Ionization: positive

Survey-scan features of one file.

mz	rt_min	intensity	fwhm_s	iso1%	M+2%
184.979	7.21	1.2e1	4	-	-
169.978	7.22	1.5e1	5	-	-
140.996	7.22	9.1e0	3	-	-
117.933	7.23	1.3e1	9	-	-
110.015	7.24	2.4e1	5	-	-
114.969	7.24	1.9e1	6	-	-
117.965	7.24	1.0e1	5	-	-
126.953	7.25	1.2e1	4	-	-
139.984	7.26	1.8e1	12	-	-
141.958	7.27	5.8e1	7	-	-
186.956	7.27	5.8e1	5	-	-
112.014	7.27	3.4e1	6	-	-
115.965	7.27	2.4e1	7	-	-
112.957	7.28	1.9e1	4	-	-
241.881	7.28	1.8e1	9	-	-
165.977	7.29	9.7e0	4	-	-
149.945	7.32	9.8e0	6	-	-
111.516	7.34	1.3e1	6	-	-
156.972	7.36	1.9e1	8	-	-
141.955	7.37	5.1e1	15	-	-
145.926	7.37	2.0e1	4	-	-
114.966	7.37	1.3e1	7	-	-
143.955	7.38	1.4e1	7	-	-
110.015	7.39	2.1e1	6	-	-
112.955	7.40	2.2e1	20	-	-
117.932	7.41	1.2e1	5	-	-
396.212	7.42	2.6e1	3	-	-
145.933	7.42	2.0e1	4	-	-
156.961	7.42	1.1e1	7	-	-
141.960	7.42	4.7e1	4	-	-
111.515	7.44	1.2e1	6	-	-
258.882	7.45	2.1e1	9	-	-
126.959	7.45	1.2e1	4	-	-
169.976	7.49	3.0e1	20	-	-
154.984	7.49	1.5e1	5	-	-
111.980	7.51	3.1e1	17	-	-
159.963	7.51	1.6e1	6	-	-
114.964	7.51	1.0e1	5	-	-
323.077	7.52	6.4e1	5	-	-
145.927	7.52	2.5e1	8	-	-
147.113	7.53	5.8e1	4	-	-
238.059	7.53	3.6e1	4	-	-
510.190	7.53	2.5e1	3	-	-
117.933	7.54	1.3e1	5	-	-
258.892	7.56	1.0e1	6	-	-
362.283	7.59	5.9e1	3	-	-
367.144	7.59	4.1e1	4	-	-
612.272	7.59	2.3e1	4	-	-
133.100	7.59	2.2e1	4	-	-
426.152	7.59	2.2e1	4	-	-
388.160	7.59	2.0e1	4	-	-
355.232	7.59	1.9e1	3	-	-
313.231	7.59	1.1e1	4	-	-
177.125	7.59	5.1e1	3	-	-
151.108	7.59	1.4e1	2	-	-
135.114	7.60	2.6e1	4	-	-
369.191	7.60	2.1e1	4	-	-
182.962	7.60	1.5e1	4	-	-
384.150	7.60	1.4e1	4	-	-
269.070	7.60	1.1e1	3	-	-
612.284	7.61	2.3e1	4	-	-
115.962	7.62	2.2e1	12	-	-
158.000	7.62	1.5e1	4	-	-
154.988	7.64	2.0e1	8	-	-
184.975	7.67	1.2e1	5	-	-
112.010	7.68	3.6e1	4	-	-
143.961	7.68	1.7e1	8	-	-
140.993	7.68	1.6e1	4	-	-
186.952	7.69	6.5e1	10	-	-
279.087	7.70	4.7e1	4	-	-
310.084	7.71	9.1e0	2	-	-
186.956	7.72	6.0e1	4	-	-
110.016	7.73	2.3e1	18	-	-
157.996	7.75	1.6e1	8	-	-
171.988	7.75	1.6e1	8	-	-
128.947	7.76	6.0e1	6	-	-
145.931	7.77	2.0e1	4	-	-
154.984	7.78	1.9e1	7	-	-
241.882	7.78	1.8e1	6	-	-
117.961	7.78	1.1e1	6	-	-
241.884	7.80	2.0e1	8	-	-
149.949	7.80	1.3e1	7	-	-
100.008	7.80	1.1e1	5	-	-
115.965	7.81	2.1e1	8	-	-
117.936	7.82	1.9e1	5	-	-
275.181	7.82	1.0e1	4	-	-
112.957	7.85	2.7e1	8	-	-
110.013	7.86	2.1e1	3	-	-
111.980	7.86	3.0e1	13	-	-
236.935	7.86	1.1e1	6	-	-
145.927	7.87	2.6e1	4	-	-
158.001	7.87	1.7e1	4	-	-
142.965	7.87	1.0e1	8	-	-
184.976	7.88	1.8e1	4	-	-
111.515	7.88	1.4e1	9	-	-
114.969	7.92	1.4e1	6	-	-
139.983	7.93	1.9e1	4	-	-
241.879	7.95	2.0e1	5	-	-
566.300	7.95	1.9e1	4	-	-
156.958	7.95	1.3e1	5	-	-
117.958	7.95	9.3e0	4	-	-
110.016	7.96	3.0e1	25	-	-
169.974	7.96	2.3e1	5	-	-
114.964	7.97	1.2e1	6	-	-
158.001	7.98	1.8e1	13	-	-
141.958	8.00	6.3e1	25	-	-
111.980	8.00	2.9e1	10	-	-
184.980	8.00	1.7e1	7	-	-
111.515	8.02	1.8e1	6	-	-
186.952	8.02	6.5e1	4	-	-
241.878	8.03	1.9e1	6	-	-
113.015	8.12	1.2e1	3	-	-
112.013	8.13	5.2e1	37	-	-
143.954	8.13	2.0e1	8	-	-
112.514	8.13	1.2e1	11	-	-
140.987	8.13	1.1e1	4	-	-
111.515	8.13	1.4e1	6	-	-
111.983	8.14	3.2e1	4	-	-
258.882	8.16	1.4e1	4	-	-
100.007	8.16	1.0e1	3	-	-
169.972	8.18	2.1e1	7	-	-
145.931	8.21	2.5e1	3	-	-
157.997	8.21	1.7e1	12	-	-
154.987	8.21	1.7e1	9	-	-
115.962	8.22	2.4e1	27	-	-
241.879	8.23	2.4e1	4	-	-
139.982	8.23	1.9e1	4	-	-
182.978	8.23	1.8e1	8	-	-
114.967	8.23	1.7e1	9	-	-
165.980	8.23	9.1e0	8	-	-
100.506	8.24	3.0e1	33	-	-
143.959	8.24	2.1e1	3	-	-
112.957	8.24	2.1e1	9	-	-
100.503	8.24	2.0e1	5	-	-
186.956	8.27	6.4e1	7	-	-
250.171	8.27	1.0e1	4	-	-
159.961	8.28	2.2e1	13	-	-
140.990	8.30	1.1e1	4	-	-
171.988	8.31	1.7e1	7	-	-
258.890	8.32	1.7e1	4	-	-
141.960	8.35	5.6e1	8	-	-
228.195	8.35	2.4e1	6	-	-
110.015	8.35	3.1e1	60	-	-
139.984	8.35	2.1e1	12	-	-
258.885	8.37	1.8e1	3	-	-
241.876	8.38	3.3e1	3	-	-
111.982	8.38	3.0e1	9	-	-
112.514	8.40	1.0e1	7	-	-
111.979	8.42	2.9e1	8	-	-
303.887	8.42	1.4e1	5	-	-
140.988	8.42	1.0e1	3	-	-
157.997	8.46	1.7e1	10	-	-
176.970	8.46	9.1e0	6	-	-
158.003	8.46	1.7e1	7	-	-
184.983	8.48	1.6e1	7	-	-
115.959	8.50	2.2e1	3	-	-
100.010	8.51	1.5e1	4	-	-
157.081	8.52	9.1e0	5	-	-
141.956	8.52	5.7e1	14	-	-
157.087	8.52	1.1e1	4	-	-
147.965	8.54	1.1e1	3	-	-
117.959	8.55	1.2e1	9	-	-
149.947	8.56	1.2e1	4	-	-
112.955	8.57	2.0e1	13	-	-
142.959	8.57	1.0e1	6	-	-
171.987	8.58	1.8e1	12	-	-
117.932	8.59	1.1e1	4	-	-
112.513	8.59	1.0e1	5	-	-
139.984	8.60	2.5e1	7	-	-
165.979	8.60	1.1e1	6	-	-
114.967	8.62	1.4e1	14	-	-
153.983	8.62	1.1e1	4	-	-
158.003	8.63	1.2e1	4	-	-
113.013	8.63	1.0e1	3	-	-
140.992	8.65	1.4e1	8	-	-
171.990	8.69	1.6e1	4	-	-
157.998	8.70	1.3e1	6	-	-
145.930	8.74	2.2e1	5	-	-
199.987	8.74	1.2e1	5	-	-
156.962	8.78	2.5e1	4	-	-
182.974	8.78	1.9e1	6	-	-
115.964	8.79	2.8e1	16	-	-
149.944	8.80	1.0e1	3	-	-
111.981	8.82	3.7e1	25	-	-
114.971	8.85	1.5e1	5	-	-
145.925	8.85	1.5e1	5	-	-
275.195	8.86	3.0e1	6	-	-
184.982	8.87	2.7e1	12	-	-
117.934	8.87	1.2e1	9	-	-
141.954	8.89	4.6e1	4	-	-
258.882	8.90	1.7e1	9	-	-
169.974	8.91	2.3e1	10	-	-
111.516	8.92	1.7e1	15	-	-
140.993	8.94	1.3e1	4	-	-
259.879	8.94	1.2e1	4	-	-
303.877	8.96	1.4e1	5	-	-
100.012	8.96	1.1e1	7	-	-
139.986	8.97	2.9e1	20	-	-
114.970	8.97	2.0e1	5	-	-
143.955	9.00	2.6e1	7	-	-
157.999	9.00	1.5e1	5	-	-
101.003	9.00	1.0e1	3	-	-
186.956	9.01	6.2e1	5	-	-
790.368	9.07	3.4e1	3	-	-
425.127	9.07	2.6e1	4	-	-
796.320	9.07	2.2e1	7	-	-
795.328	9.08	4.4e1	4	-	-
389.183	9.09	3.4e1	4	-	-
159.965	9.10	1.9e1	6	-	-
114.968	9.10	1.9e1	4	-	-
147.062	9.11	1.5e1	5	-	-
267.116	9.12	5.3e1	7	-	-
117.960	9.12	1.2e1	7	-	-
149.946	9.12	1.1e1	5	-	-
486.095	9.13	3.2e1	7	-	-
139.986	9.13	2.8e1	10	-	-
142.962	9.14	1.1e1	6	-	-
182.970	9.15	2.7e1	3	-	-
425.128	9.15	2.1e1	6	-	-
267.120	9.16	4.5e1	6	-	-
425.136	9.16	2.1e1	6	-	-
184.982	9.17	2.2e1	7	-	-
171.993	9.17	2.1e1	3	-	-
117.960	9.17	1.2e1	7	-	-
169.975	9.17	2.3e1	9	-	-
155.973	9.17	9.1e0	6	-	-
130.965	9.19	6.2e1	10	-	-
158.001	9.19	2.2e1	6	-	-
268.122	9.19	1.0e1	5	-	-
486.084	9.20	2.6e1	4	-	-
126.956	9.20	1.1e1	3	-	-
102.013	9.21	1.0e1	4	-	-
115.961	9.22	2.9e1	18	-	-
111.518	9.23	2.0e1	27	-	-
159.964	9.25	1.6e1	3	-	-
282.903	9.27	1.0e1	4	-	-
184.981	9.28	1.8e1	7	-	-
169.974	9.28	2.1e1	7	-	-
140.995	9.29	1.8e1	5	-	-
157.997	9.29	1.7e1	3	-	-
275.892	9.31	1.2e1	6	-	-
115.964	9.33	2.8e1	15	-	-
111.979	9.33	2.3e1	4	-	-
143.955	9.34	2.2e1	9	-	-
100.506	9.35	3.6e1	69	-	-
141.957	9.36	5.4e1	2	-	-
113.014	9.36	1.3e1	8	-	-
154.983	9.37	2.9e1	5	-	-
112.516	9.38	1.4e1	4	-	-
303.879	9.39	2.1e1	6	-	-
114.967	9.42	1.4e1	4	-	-
158.005	9.42	1.4e1	5	-	-
142.968	9.42	1.2e1	4	-	-
169.979	9.43	2.0e1	8	-	-
171.988	9.44	1.4e1	11	-	-
143.959	9.50	2.1e1	10	-	-
258.886	9.50	1.9e1	7	-	-
158.003	9.50	1.0e1	4	-	-
169.974	9.53	1.7e1	6	-	-
241.883	9.55	3.1e1	5	-	-
111.517	9.55	2.1e1	12	-	-
139.987	9.56	2.8e1	10	-	-
111.982	9.56	2.4e1	7	-	-
159.954	9.57	1.3e1	5	-	-
140.992	9.58	1.7e1	12	-	-
186.956	9.61	6.4e1	14	-	-
117.931	9.61	1.1e1	5	-	-
142.975	9.61	1.0e1	5	-	-
112.956	9.61	2.5e1	10	-	-
184.979	9.62	2.6e1	5	-	-
154.983	9.63	1.8e1	3	-	-
130.963	9.66	5.9e1	21	-	-
139.986	9.66	3.4e1	10	-	-
171.988	9.68	1.4e1	9	-	-
184.983	9.69	2.2e1	5	-	-
110.016	9.70	4.1e1	36	-	-
111.983	9.70	3.2e1	6	-	-
113.013	9.70	1.3e1	11	-	-
172.969	9.71	1.0e1	5	-	-
102.028	9.72	9.1e0	6	-	-
112.517	9.73	1.5e1	7	-	-
182.957	9.73	1.1e1	4	-	-
156.959	9.74	9.2e0	3	-	-
117.956	9.76	1.6e1	5	-	-
130.966	9.79	5.2e1	6	-	-
130.004	9.80	1.1e1	5	-	-
172.980	9.80	9.1e0	4	-	-
117.961	9.83	1.3e1	4	-	-
242.883	9.83	1.0e1	7	-	-
145.923	9.83	1.9e1	5	-	-
114.967	9.83	1.8e1	4	-	-
183.073	9.83	1.7e1	6	-	-
141.957	9.85	5.5e1	8	-	-
944.285	9.86	1.4e1	2	-	-
112.514	9.87	1.4e1	9	-	-
1179.382	9.87	1.3e1	8	-	-
110.014	9.89	2.9e1	5	-	-
145.962	9.89	9.7e0	5	-	-
114.966	9.90	1.9e1	3	-	-
112.953	9.90	1.9e1	4	-	-
303.879	9.91	1.1e1	6	-	-
111.518	9.92	2.3e1	21	-	-
143.960	9.93	3.0e1	9	-	-
115.962	9.93	2.9e1	13	-	-
158.000	9.94	1.7e1	10	-	-
186.957	9.95	6.3e1	4	-	-
130.965	9.95	4.7e1	14	-	-
169.974	9.96	1.8e1	7	-	-
159.965	9.97	1.8e1	7	-	-
110.014	9.99	3.3e1	6	-	-
145.923	9.99	1.7e1	6	-	-
111.983	10.00	2.9e1	5	-	-
157.082	10.00	1.3e1	4	-	-
126.961	10.00	1.2e1	4	-	-
446.247	10.00	2.4e1	6	-	-
128.950	10.02	6.4e1	55	-	-
143.958	10.03	3.0e1	18	-	-
141.957	10.05	5.3e1	4	-	-
242.882	10.05	1.2e1	8	-	-
303.878	10.06	1.3e1	7	-	-
141.962	10.07	5.7e1	5	-	-
130.962	10.07	5.1e1	5	-	-
415.207	10.07	1.9e1	7	-	-
102.006	10.07	9.1e0	3	-	-
137.977	10.08	9.1e0	7	-	-
182.973	10.10	2.2e1	6	-	-
113.013	10.10	1.8e1	15	-	-
241.881	10.11	3.8e1	13	-	-
117.953	10.11	1.7e1	4	-	-
111.982	10.11	2.8e1	4	-	-
446.248	10.11	1.8e1	3	-	-
144.981	10.11	1.1e1	3	-	-
172.965	10.11	9.1e0	4	-	-
140.993	10.13	2.1e1	5	-	-
138.982	10.13	1.3e1	2	-	-
245.861	10.13	9.3e0	3	-	-
110.016	10.14	4.9e1	112	-	-
460.260	10.14	1.1e1	7	-	-
184.980	10.15	2.9e1	15	-	-
112.514	10.15	1.5e1	14	-	-
241.879	10.16	3.5e1	6	-	-
115.964	10.16	2.9e1	7	-	-
130.007	10.21	1.0e1	3	-	-
337.229	10.22	5.2e1	8	-	-
145.924	10.22	1.6e1	4	-	-
381.255	10.22	1.4e1	3	-	-
171.991	10.22	1.6e1	28	-	-
347.287	10.22	1.1e1	3	-	-
368.140	10.23	3.5e1	3	-	-
346.289	10.23	3.4e1	5	-	-
367.644	10.23	2.9e1	4	-	-
700.349	10.24	6.3e1	14	-	-
701.339	10.24	2.9e1	3	-	-
115.967	10.24	2.3e1	4	-	-
571.231	10.24	1.7e1	4	-	-
186.954	10.25	6.0e1	17	-	-
731.290	10.25	4.7e1	10	46	-
112.957	10.25	2.0e1	8	-	-
153.978	10.25	1.2e1	3	-	-
117.960	10.25	1.0e1	4	-	-
366.139	10.26	3.4e1	6	-	-
111.981	10.26	1.8e1	6	-	-
135.108	10.27	1.2e1	11	-	-
100.014	10.27	1.1e1	5	-	-
223.986	10.27	1.0e1	4	-	-
695.398	10.27	2.7e1	4	-	-
191.182	10.28	1.3e1	4	-	-
112.511	10.29	1.6e1	8	-	-
705.319	10.29	1.0e1	4	-	-
241.886	10.30	3.3e1	7	-	-
154.984	10.30	2.3e1	7	-	-
157.997	10.30	1.2e1	4	-	-
100.012	10.30	9.8e0	5	-	-
390.315	10.31	1.7e1	2	-	-
497.309	10.32	5.3e1	4	-	-
182.979	10.32	2.1e1	5	-	-
381.252	10.33	2.7e1	3	-	-
111.520	10.33	2.5e1	9	-	-
154.977	10.33	1.4e1	5	-	-
124.951	10.33	1.1e1	5	-	-
476.276	10.35	6.2e1	6	-	-
130.965	10.35	5.8e1	31	-	-
140.989	10.35	1.5e1	10	-	-
111.517	10.36	2.4e1	25	-	-
169.973	10.36	1.6e1	4	-	-
112.954	10.36	1.5e1	3	-	-
172.978	10.36	1.3e1	4	-	-
113.011	10.37	1.6e1	6	-	-
660.354	10.38	1.9e1	9	-	-
497.299	10.38	4.3e1	4	-	-
368.136	10.38	2.3e1	6	-	-
346.287	10.38	1.9e1	3	-	-
158.001	10.38	1.4e1	5	-	-
100.010	10.38	1.0e1	5	-	-
139.987	10.39	3.5e1	20	-	-
115.964	10.39	2.7e1	10	-	-
184.983	10.40	3.6e1	16	-	-
354.273	10.40	2.8e1	4	-	-
367.638	10.40	2.0e1	3	-	-
102.023	10.40	1.2e1	3	-	-
